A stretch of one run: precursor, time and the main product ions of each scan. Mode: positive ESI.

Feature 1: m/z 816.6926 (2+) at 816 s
86.0962 73
124.9997 33
184.0730 999
185.0766 33

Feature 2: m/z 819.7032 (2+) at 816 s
86.0962 84
124.9997 36
184.0730 999
185.0764 39

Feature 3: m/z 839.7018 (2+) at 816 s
86.0962 124
146.9814 111
184.0730 999
656.6194 48

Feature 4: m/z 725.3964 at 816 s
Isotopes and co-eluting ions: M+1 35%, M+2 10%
57.0700 784
71.0854 611
81.0697 594
83.0852 426
91.9979 520
95.0854 999
97.1008 329
102.9980 329
109.1008 404
111.9908 328
123.1163 357
219.9794 308
340.0051 503
690.7536 340

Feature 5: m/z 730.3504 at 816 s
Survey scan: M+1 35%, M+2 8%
236.0071 507
238.9388 628
299.7222 541
461.2282 606
730.3475 999

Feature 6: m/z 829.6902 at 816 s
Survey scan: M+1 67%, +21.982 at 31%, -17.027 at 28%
86.0962 57
124.9996 35
184.0731 999
185.0760 40

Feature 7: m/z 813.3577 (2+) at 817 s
86.0962 70
104.9922 32
124.9998 42
184.0731 999

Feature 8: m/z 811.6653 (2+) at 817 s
68.1842 58
86.0963 440
91.9918 133
93.6004 58
95.0855 72
104.9922 156
146.9816 761
170.1595 59
184.0728 728
237.4027 65
374.5526 69
377.0749 63
628.5970 999
752.5880 432

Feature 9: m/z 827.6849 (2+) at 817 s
86.0962 74
184.0731 999
185.0758 36

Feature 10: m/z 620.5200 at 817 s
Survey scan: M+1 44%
62.0545 46
81.0703 55
95.0852 74
188.0223 53
201.1703 49
253.9326 52
262.2519 108
309.0316 57
311.2344 66
316.2845 82
321.2975 83
339.2892 77
396.8468 53
620.5204 999

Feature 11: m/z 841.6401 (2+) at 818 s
86.0964 203
146.9816 224
184.0731 999
185.0764 80
348.1830 31
658.5751 81

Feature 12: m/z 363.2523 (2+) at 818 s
57.0700 906
99.1166 35
149.0230 999

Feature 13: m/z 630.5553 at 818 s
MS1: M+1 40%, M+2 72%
57.0701 90
71.0593 60
110.8845 87
219.7676 72
257.7872 75
262.2535 122
331.3329 93
344.7318 88
382.0417 86
550.5684 86
565.5333 88
595.5699 95
613.1195 82
630.5530 999

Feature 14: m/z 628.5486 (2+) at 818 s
57.0699 92
85.1011 101
95.0852 133
96.2403 85
102.8992 81
165.5606 82
262.2530 183
273.3442 91
311.3196 97
328.3250 135
343.3007 86
361.5842 87
414.9550 100
628.5455 999

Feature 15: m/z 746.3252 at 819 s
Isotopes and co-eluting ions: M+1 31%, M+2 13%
53.9999 175
60.0557 232
167.0885 180
184.0739 999
254.9620 270
326.0770 275
505.9877 210
693.0988 278

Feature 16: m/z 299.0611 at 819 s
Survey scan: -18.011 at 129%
73.0470 81
77.9448 69
135.0029 107
209.0753 63
227.0392 77
268.9958 246
283.0474 599
285.0275 999
299.0637 336

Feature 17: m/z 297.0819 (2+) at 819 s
91.0572 33
266.9986 35
281.0502 116
283.0298 194
299.0610 999

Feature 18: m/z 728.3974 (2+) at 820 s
57.0700 100
59.0604 126
60.0557 999
86.2479 105
89.0591 142
113.3422 100
171.0132 187
214.9171 112
261.3491 100
391.3027 121
455.9297 120
481.0318 115
494.5983 118
745.1714 113

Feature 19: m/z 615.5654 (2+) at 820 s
57.0699 247
67.0541 101
69.0698 162
71.0854 172
81.0696 200
83.0854 229
85.1008 157
95.0854 247
97.1009 113
109.1009 121
121.1011 90
316.2827 999
342.2985 918
580.5269 533

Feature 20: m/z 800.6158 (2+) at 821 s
57.0699 40
69.0697 69
81.0696 87
83.0854 94
86.0961 77
91.9982 44
95.0852 96
97.1009 59
109.1009 59
121.1007 41
124.9997 55
184.0730 999
185.0762 41
659.5964 344

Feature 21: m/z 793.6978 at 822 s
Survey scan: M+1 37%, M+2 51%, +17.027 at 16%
86.0962 71
184.0730 999
185.0767 56

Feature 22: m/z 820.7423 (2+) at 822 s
67.0542 48
69.0700 44
81.0695 50
83.0854 34
86.0962 86
95.0853 70
97.1007 41
109.1012 35
121.1011 69
124.9995 37
184.0731 999
185.0772 133
521.4544 42
549.4880 130

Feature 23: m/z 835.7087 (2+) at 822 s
86.0963 143
124.9993 35
146.9813 91
184.0731 999
185.0772 36
652.5944 197
776.5873 72

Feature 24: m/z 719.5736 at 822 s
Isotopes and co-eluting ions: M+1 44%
64.0051 108
91.9978 212
125.1607 183
125.9194 144
289.9367 173
351.2283 999
372.9836 145
373.4156 138
542.4785 168
719.5673 500

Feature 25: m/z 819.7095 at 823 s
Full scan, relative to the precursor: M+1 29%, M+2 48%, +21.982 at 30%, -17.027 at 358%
86.0962 91
124.9991 37
184.0730 999
185.0772 36

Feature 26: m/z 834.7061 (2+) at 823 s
86.0965 107
184.0729 999
185.0769 117
186.0773 45
685.6394 30

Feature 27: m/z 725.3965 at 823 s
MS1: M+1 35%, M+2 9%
57.0699 999
69.0699 440
71.0853 894
81.0695 646
83.0857 412
85.1007 370
95.0852 890
97.1012 549
109.1009 623
185.7875 371
196.1744 417
272.2804 317
333.1405 359
340.0064 473

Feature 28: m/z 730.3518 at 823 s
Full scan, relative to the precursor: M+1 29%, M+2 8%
60.0557 999
63.9418 415
91.9985 788
115.0910 413
129.9671 400
185.8814 376
225.2232 405

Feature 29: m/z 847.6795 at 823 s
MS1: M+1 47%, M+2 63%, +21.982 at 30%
86.0964 94
124.9998 33
146.9815 37
184.0730 999
185.0770 50
664.6409 30

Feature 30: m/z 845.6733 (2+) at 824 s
86.0961 108
146.9814 32
184.0730 999
185.0764 39
662.6353 37

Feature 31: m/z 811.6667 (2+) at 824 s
86.0962 175
91.9916 40
146.9815 239
184.0729 999
264.2685 73
265.2710 68
628.5980 194
752.5925 115

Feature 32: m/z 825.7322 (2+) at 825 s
86.0963 106
146.9814 55
184.0730 999
185.0767 38
642.6039 138
766.5923 59

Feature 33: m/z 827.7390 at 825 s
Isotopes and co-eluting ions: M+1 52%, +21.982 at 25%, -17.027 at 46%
86.0962 100
124.9997 37
184.0730 999
644.6121 49

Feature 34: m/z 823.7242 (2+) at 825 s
86.0962 253
124.9997 31
146.9813 211
184.0731 999
640.5979 568
764.5909 243

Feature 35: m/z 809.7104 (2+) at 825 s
86.0962 74
184.0730 999
185.0762 37

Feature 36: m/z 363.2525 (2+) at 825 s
57.0700 872
99.1166 41
149.0231 999

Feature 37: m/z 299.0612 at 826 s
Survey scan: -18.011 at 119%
73.0467 114
91.0569 110
95.0850 54
135.0024 66
138.1695 50
267.0168 78
268.9959 204
283.0479 586
284.0289 62
285.0277 999
299.0630 385

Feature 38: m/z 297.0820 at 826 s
73.0467 127
91.0571 162
225.0425 151
265.0186 90
266.9980 189
281.0502 594
283.0298 999

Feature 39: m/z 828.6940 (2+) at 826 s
86.0961 98
124.9996 40
184.0730 999
185.0768 106
252.2684 124
264.2679 563
272.2957 34
274.3011 42
282.2777 62
630.6187 70

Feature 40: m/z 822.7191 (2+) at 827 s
67.0542 63
69.0699 46
83.0854 56
86.0963 103
95.0855 45
120.9660 56
164.0082 47
184.0730 999
185.0767 147
252.2675 68
264.2682 484
265.2717 76
268.2812 65
270.2885 192

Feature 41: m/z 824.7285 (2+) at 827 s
71.0853 70
86.0963 140
95.0854 81
146.9816 121
184.0731 999
185.0766 79
264.2683 135
270.2885 109
272.2950 162
397.3674 132
638.6428 56
641.6004 333
683.5881 79
765.5934 139

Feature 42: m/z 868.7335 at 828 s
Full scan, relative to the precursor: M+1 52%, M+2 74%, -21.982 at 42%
98.0188 79
100.9117 68
146.9817 164
184.0733 334
214.9503 74
431.1179 95
599.0121 99
679.3102 93
775.1765 93
818.8076 78
868.7331 999

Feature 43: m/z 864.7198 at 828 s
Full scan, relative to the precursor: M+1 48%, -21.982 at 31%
86.0963 88
121.9165 59
146.9816 235
184.0733 120
356.8609 71
399.2791 77
681.5729 107
698.8802 91
770.4819 78
805.6221 72
864.7202 999

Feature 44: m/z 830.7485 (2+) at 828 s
86.0963 82
184.0731 999
185.0763 110
252.2682 83
253.2716 49
264.2681 521
265.2715 190
266.2744 66
272.2949 93
274.3019 135
276.3091 53
278.3126 48
615.9697 40
644.6535 39

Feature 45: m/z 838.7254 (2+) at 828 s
86.0961 218
146.9815 525
184.0726 615
252.2682 200
264.2678 999
265.2708 93
266.2755 68
268.2823 52
272.2947 69
274.2996 90
282.2782 117
634.6287 125
655.6202 416
779.6105 281

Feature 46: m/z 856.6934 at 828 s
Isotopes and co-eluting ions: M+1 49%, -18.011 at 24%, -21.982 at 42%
86.0967 13
184.0731 135
479.8953 14
490.3460 47
856.6916 999

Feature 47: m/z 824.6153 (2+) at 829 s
67.0541 69
81.0698 66
86.0963 147
146.9817 112
184.0730 999
185.0761 100
264.2681 323
270.2885 252
272.2942 300
397.3660 152
638.6429 97
641.6005 299
683.5894 116
765.5901 104

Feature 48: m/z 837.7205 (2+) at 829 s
81.0701 64
86.0962 480
109.1008 57
146.9815 734
184.0730 999
252.2677 111
264.2682 518
265.2717 242
272.2929 56
542.3651 46
632.6320 111
633.6255 89
654.6138 880
778.6084 469

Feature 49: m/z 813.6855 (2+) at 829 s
86.0962 95
124.9995 31
184.0730 999
264.2677 61
265.2708 44

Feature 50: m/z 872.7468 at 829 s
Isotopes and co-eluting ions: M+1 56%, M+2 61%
86.0964 132
146.9811 139
184.0735 746
298.2415 143
465.1376 139
731.5822 149
839.0165 164
872.7532 999

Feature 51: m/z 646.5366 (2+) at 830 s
75.8411 85
86.7895 84
110.9656 94
129.2797 102
203.1796 79
222.8387 87
251.0525 104
262.2515 114
264.2671 256
269.0958 94
283.2628 127
311.2943 112
485.8922 120
646.5324 999

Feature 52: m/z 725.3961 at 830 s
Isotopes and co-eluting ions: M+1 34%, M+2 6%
57.0703 748
62.9049 796
71.0854 821
138.1096 845
274.1027 897
378.1078 980
485.7160 999
560.8075 981

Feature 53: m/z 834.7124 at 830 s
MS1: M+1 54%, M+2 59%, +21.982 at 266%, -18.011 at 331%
95.0853 30
184.0729 298
185.0761 57
252.2683 184
264.2679 999
282.2786 82
630.6153 74

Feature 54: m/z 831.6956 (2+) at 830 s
86.0963 67
124.9993 39
184.0730 999
264.2675 39

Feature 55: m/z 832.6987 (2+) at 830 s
73.0465 41
86.0962 103
91.0571 41
91.9976 36
124.9997 34
167.0550 38
184.0730 999
185.0763 99
239.0939 63
264.2673 111
274.3019 34
276.3085 50
299.0616 68
355.0692 64

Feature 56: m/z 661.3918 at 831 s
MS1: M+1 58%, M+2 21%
91.0539 129
171.0135 412
172.0135 77
197.0109 215
213.0058 319
214.9856 159
229.0009 999
247.0123 176
323.0950 102
337.1091 205
343.1198 87
357.1359 148
392.3052 87
661.3880 108

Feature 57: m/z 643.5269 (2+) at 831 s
69.0696 86
83.0851 90
95.0853 96
97.4218 74
109.1004 82
171.0147 104
249.0618 76
274.2182 76
342.2996 194
344.3054 180
383.2601 74
419.6061 74
608.5469 119
643.5270 999

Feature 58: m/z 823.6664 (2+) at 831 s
86.0962 213
95.0851 60
146.9813 106
184.0728 999
264.2681 176
265.2711 148
270.2890 97
300.2488 62
353.2661 58
423.9328 62
521.7120 63
620.6761 61
640.5973 401
764.5925 159

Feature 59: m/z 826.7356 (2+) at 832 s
86.0963 132
95.0855 60
109.1009 70
125.0000 63
184.0730 999
185.0753 70
185.5863 59
264.2681 184
268.2816 60
270.2876 141
272.2946 260
274.3009 193
361.3250 66
685.6125 116

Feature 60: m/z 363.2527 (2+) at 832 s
57.0700 906
149.0231 999

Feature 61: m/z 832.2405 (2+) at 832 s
73.0467 72
86.0962 68
91.0572 125
124.9995 52
167.0555 89
184.0731 999
185.0769 51
221.0845 49
225.0422 61
239.0941 165
285.0084 150
299.0611 230
355.0689 222
359.0254 114

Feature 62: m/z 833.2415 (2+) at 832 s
73.0467 89
91.0572 176
167.0553 126
184.0730 999
185.0773 127
225.0418 77
239.0939 127
264.2679 75
285.0099 129
299.0609 210
300.0616 128
355.0688 185
356.0678 190
359.0274 77

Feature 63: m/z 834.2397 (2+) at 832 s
73.0467 149
91.0573 269
167.0552 192
184.0730 999
185.0763 96
225.0428 117
239.0945 179
252.2682 102
264.2681 613
285.0098 131
299.0609 294
300.0613 114
355.0669 201
357.0666 129

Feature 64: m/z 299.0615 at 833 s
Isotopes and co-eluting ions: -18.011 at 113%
53.9225 64
73.0465 87
91.0575 80
135.0035 90
227.0408 86
233.7452 66
267.0194 88
267.0480 61
268.9954 185
281.0530 80
283.0484 506
285.0279 999
286.1481 62
299.0626 379

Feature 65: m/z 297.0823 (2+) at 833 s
91.0572 30
266.9981 31
281.0500 112
283.0297 194
299.0609 999

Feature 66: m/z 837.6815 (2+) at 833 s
81.0694 97
86.0963 334
111.2167 94
146.9815 536
184.0731 999
199.3508 94
244.1074 95
245.6311 93
264.2688 480
265.2695 117
442.0298 105
654.6149 572
720.0004 116
778.6004 247

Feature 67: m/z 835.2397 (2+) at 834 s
73.0467 293
91.0571 442
167.0552 304
184.0731 986
239.0942 321
240.0949 249
252.2684 248
264.2680 999
299.0613 271
300.0607 255
301.0598 208
355.0688 193
356.0689 204
357.0686 243

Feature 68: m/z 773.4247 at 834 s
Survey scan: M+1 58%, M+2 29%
74.9013 173
184.0728 999
269.0720 225
622.2177 260
623.6940 237
635.2855 304
773.4211 582

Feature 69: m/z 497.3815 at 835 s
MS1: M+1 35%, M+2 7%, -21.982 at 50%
63.0702 314
84.9475 291
103.9612 331
161.8111 414
263.8562 430
273.0463 428
478.2660 419
497.3797 999

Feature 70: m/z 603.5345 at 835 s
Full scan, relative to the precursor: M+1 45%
57.0699 284
67.0542 522
69.0698 704
81.0697 503
83.0854 556
93.0700 325
95.0853 999
97.1011 350
109.1012 417
111.1165 220
121.1008 355
135.1167 320
229.0003 266
603.5278 770

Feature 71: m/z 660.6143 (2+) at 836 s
103.3743 52
137.0082 49
153.0031 179
155.0187 199
171.0136 999
189.7407 47
388.4940 44
391.3058 364
407.2998 81
412.1361 49
414.8012 60
512.8256 54
620.8902 59
643.5814 214

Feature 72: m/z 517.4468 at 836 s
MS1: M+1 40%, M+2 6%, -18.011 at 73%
52.9123 773
80.1258 879
115.0101 791
121.3458 999
122.4853 754
135.9626 886
144.2884 942
164.3475 824

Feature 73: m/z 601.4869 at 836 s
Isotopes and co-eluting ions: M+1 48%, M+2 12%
71.0855 68
197.0115 201
198.9907 133
213.0061 385
214.9855 373
229.0010 999
230.9814 62
232.9968 91
247.0117 163
267.0892 61
281.1034 102
297.1005 64
302.2447 62
601.4838 329

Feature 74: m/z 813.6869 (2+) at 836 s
86.0964 80
88.8303 33
105.7954 30
124.9994 44
184.0731 999
207.9986 37
635.1180 32

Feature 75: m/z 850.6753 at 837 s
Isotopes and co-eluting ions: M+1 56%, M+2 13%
86.0961 186
91.9918 163
123.0386 67
184.0730 999
423.3812 93
448.7949 89
667.6125 89
780.0639 89
850.6765 475

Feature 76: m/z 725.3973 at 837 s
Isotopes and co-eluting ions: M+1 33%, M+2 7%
53.9260 675
57.0152 557
199.9177 654
322.1503 709
332.0679 785
490.7655 781
505.4144 999

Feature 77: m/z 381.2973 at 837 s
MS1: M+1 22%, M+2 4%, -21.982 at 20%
62.9340 182
109.1018 199
381.2928 999

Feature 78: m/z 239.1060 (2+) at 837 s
75.4956 9
80.9478 12
88.0755 26
89.0592 10
109.1010 11
112.0995 14
120.0529 9
120.8110 11
131.1179 122
181.0852 12
181.5503 9
221.0954 13
225.0422 22
239.1057 999

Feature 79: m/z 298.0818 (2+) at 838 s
267.9997 31
282.0504 110
284.0305 161
300.0616 999

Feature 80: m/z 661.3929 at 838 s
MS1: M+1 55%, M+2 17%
91.0542 218
153.0029 143
155.0190 149
171.0135 874
172.0130 159
197.0112 273
213.0060 312
214.9858 179
229.0008 999
247.0116 161
323.0919 156
357.1350 230
391.3026 117
644.5897 164

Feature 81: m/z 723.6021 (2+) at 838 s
60.6283 90
77.3939 78
80.6924 79
108.8802 82
121.6576 81
127.6898 81
225.1148 82
225.8439 81
353.2184 92
452.8241 87
485.7303 86
523.5405 90
652.6120 106
723.5988 999

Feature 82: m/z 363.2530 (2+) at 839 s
57.0700 945
149.0231 999

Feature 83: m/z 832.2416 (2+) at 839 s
73.0466 67
86.0965 102
91.0572 114
103.2241 58
184.0731 999
225.0426 61
239.0941 100
285.0094 135
299.0608 156
355.0709 166
359.0287 68
452.0370 47
483.2251 59
685.7914 52

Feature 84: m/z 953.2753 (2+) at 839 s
167.0554 114
223.0631 162
225.0419 271
268.9767 128
285.0091 672
286.0092 196
299.0609 756
300.0614 222
355.0684 999
356.0706 324
359.0282 691
360.0287 211
371.1005 115
429.0862 172

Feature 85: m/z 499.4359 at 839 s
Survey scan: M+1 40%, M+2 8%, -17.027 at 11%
153.0032 216
155.0185 226
171.0136 999
221.1018 43
223.1170 53
239.1124 169
391.3029 93
475.4002 95

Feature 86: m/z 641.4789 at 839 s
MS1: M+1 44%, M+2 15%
57.0151 202
66.9799 234
81.0700 238
97.1010 225
304.7749 278
340.2833 305
342.2975 669
344.3145 406
641.4775 999

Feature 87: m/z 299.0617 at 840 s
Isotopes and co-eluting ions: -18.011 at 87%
73.0468 64
80.9476 52
82.9443 85
91.0572 73
119.0770 60
268.9975 187
281.0582 65
283.0475 465
285.0276 999
299.0619 360

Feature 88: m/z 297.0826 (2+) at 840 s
266.9986 32
281.0500 107
283.0298 185
299.0610 999

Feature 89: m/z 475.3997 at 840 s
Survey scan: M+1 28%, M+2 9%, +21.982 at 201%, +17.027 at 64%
64.9771 246
110.8567 192
153.0021 181
155.0180 248
171.0141 999
475.4013 247

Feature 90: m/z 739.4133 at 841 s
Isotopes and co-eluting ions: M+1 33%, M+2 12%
65.0835 657
80.9058 717
106.1332 614
121.1484 725
143.8483 677
179.0938 710
184.0730 848
194.0230 848
254.8077 717
272.7846 689
340.0009 750
616.2654 879
620.6325 742
696.0408 999

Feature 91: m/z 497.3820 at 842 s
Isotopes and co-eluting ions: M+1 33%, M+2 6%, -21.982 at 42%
62.9819 408
305.8345 422
386.0443 443
497.3820 999

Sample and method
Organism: Homo sapiens
MS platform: Thermo Q Exactive Orbitrap
Preparation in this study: Cells washed with saline, scraped into cold methanol with internal standards; polar lipids analysed on a C18 column (A549 also on C30), positive mode, Q Exactive Orbitrap, full scan 220-2500 m/z at 140,000 resolution.
Strain: A549
Material: lung cancer cells
Time: 24 hours
Genotype: wild type
Method: reversed phase C18, positive mode
Title: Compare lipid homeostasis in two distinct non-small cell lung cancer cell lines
